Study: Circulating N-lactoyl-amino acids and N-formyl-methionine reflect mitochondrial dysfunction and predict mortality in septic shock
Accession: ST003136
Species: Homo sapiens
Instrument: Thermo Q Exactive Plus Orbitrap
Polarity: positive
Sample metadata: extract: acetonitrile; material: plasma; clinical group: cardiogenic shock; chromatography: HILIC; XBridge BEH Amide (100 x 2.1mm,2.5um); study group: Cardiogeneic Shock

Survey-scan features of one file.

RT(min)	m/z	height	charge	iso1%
5.77	93.667	3.5e5	-	-
5.77	657.499	3.5e5	-	-
5.77	711.484	3.2e5	-	-
5.77	769.004	2.8e5	-	-
5.77	834.489	2.6e5	-	-
5.79	576.498	8.7e5	-	-
5.79	268.975	7.3e5	-	-
5.79	268.949	5.7e5	-	-
5.79	786.985	5.0e5	-	-
5.79	884.521	4.7e5	-	-
5.79	868.987	3.0e5	-	-
5.79	576.977	2.7e5	-	-
5.79	481.931	1.9e5	-	-
5.81	855.501	6.2e5	-	-
5.81	761.518	5.5e5	-	-
5.81	269.026	4.8e5	-	-
5.81	966.023	4.1e5	2	79
5.81	908.983	2.9e5	-	-
5.81	600.018	2.8e5	-	-
5.83	568.992	8.8e5	-	-
5.83	826.481	8.6e5	-	-
5.83	104.955	7.3e5	-	-
5.83	978.004	7.0e5	-	-
5.83	487.039	6.6e5	-	-
5.83	135.003	5.8e5	-	-
5.83	802.519	5.3e5	-	-
5.83	514.967	5.2e5	-	-
5.83	691.996	5.1e5	-	-
5.83	105.001	4.9e5	-	-
5.83	104.982	4.8e5	-	-
5.83	244.954	4.2e5	-	-
5.83	263.011	3.8e5	-	-
5.83	747.001	3.1e5	-	-
5.83	87.218	3.1e5	-	-
5.83	745.623	2.9e5	-	-
5.83	255.986	2.8e5	-	-
5.83	104.408	2.7e5	-	-
5.83	299.010	2.5e5	-	-
5.85	937.004	9.7e5	-	-
5.85	87.977	9.6e5	-	-
